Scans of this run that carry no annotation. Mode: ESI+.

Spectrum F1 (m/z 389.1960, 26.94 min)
73.049   21%, 149.044   5%, 187.076   19%, 207.037   15%, 229.094   28%, 251.968   32%, 256.070   10%, 266.996   33%, 268.001   100%, 289.109   14%, 343.200   21%, 356.070   89%, 372.088   14%, 389.195   27%

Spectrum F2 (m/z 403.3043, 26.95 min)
65.044   8%, 67.056   11%, 79.057   9%, 81.071   27%, 95.087   8%, 129.017   29%, 139.005   28%, 157.011   28%, 161.124   3%, 173.137   10%, 185.080   7%, 185.093   7%, 227.068   4%, 240.076   4%, 261.221   20%, 279.227   100%, 295.093   21%, 296.067   30%, 297.240   26%, 297.256   13%, 301.808   13%, 313.089   35%, 313.102   18%, 342.082   9%, 357.071   9%, 357.186   23%, 367.068   10%, 373.108   5%, 385.068   66%, 385.090   78%

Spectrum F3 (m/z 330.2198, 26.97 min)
80.975   11%, 81.072   4%, 95.088   12%, 98.983   100%, 127.888   21%, 247.816   26%, 294.196   14%, 295.241   14%

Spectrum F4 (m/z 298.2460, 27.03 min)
71.931   6%, 132.087   4%, 134.010   12%, 191.997   5%, 203.994   20%, 206.019   17%, 208.031   30%, 249.987   41%, 250.006   5%, 265.024   17%, 266.023   100%, 282.036   17%, 282.051   66%

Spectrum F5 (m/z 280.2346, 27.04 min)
66.043   6%, 95.003   5%, 111.894   11%, 121.026   8%, 122.035   6%, 149.022   100%, 150.027   96%, 201.044   21%, 202.054   23%, 233.899   15%

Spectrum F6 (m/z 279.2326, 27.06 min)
65.041   4%, 93.034   5%, 121.029   10%, 149.023   100%, 201.047   17%

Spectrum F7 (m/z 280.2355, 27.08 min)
57.073   3%, 65.039   5%, 66.043   4%, 94.035   5%, 121.026   8%, 122.029   6%, 122.035   7%, 149.022   75%, 150.025   100%, 202.050   16%

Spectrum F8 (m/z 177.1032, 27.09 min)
55.937   88%, 56.945   22%, 56.968   27%, 57.935   15%, 59.935   11%, 67.055   4%, 71.931   30%, 72.939   100%, 82.984   25%, 84.959   27%, 89.935   9%, 90.901   39%, 94.899   29%, 96.964   38%, 100.958   15%, 105.068   5%, 128.947   17%, 135.926   6%, 149.023   6%

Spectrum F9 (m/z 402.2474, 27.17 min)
146.107   8%, 159.049   8%, 172.099   18%, 188.095   8%, 189.103   4%, 189.116   6%, 200.103   13%, 200.118   13%, 228.927   9%, 239.235   14%, 242.150   48%, 242.158   7%, 243.158   100%, 257.158   5%, 257.173   35%, 257.186   10%

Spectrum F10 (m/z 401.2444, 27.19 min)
143.086   8%, 145.097   4%, 171.085   12%, 172.114   6%, 173.103   5%, 188.101   15%, 200.110   11%, 214.157   21%, 242.157   100%, 256.174   45%, 270.154   23%, 284.162   18%, 341.090   20%

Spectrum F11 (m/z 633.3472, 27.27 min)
189.127   14%, 191.141   14%, 506.238   10%, 506.266   100%

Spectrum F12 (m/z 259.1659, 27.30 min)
55.936   10%, 67.061   4%, 80.047   8%, 101.056   13%, 108.974   9%, 128.046   5%, 139.856   10%, 171.855   100%, 189.864   36%, 194.865   25%, 199.856   10%

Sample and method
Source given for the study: vinegar
Mass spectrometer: Agilent 5977B,  TripleTOF5600
Material: commercial vinegar
Dataset: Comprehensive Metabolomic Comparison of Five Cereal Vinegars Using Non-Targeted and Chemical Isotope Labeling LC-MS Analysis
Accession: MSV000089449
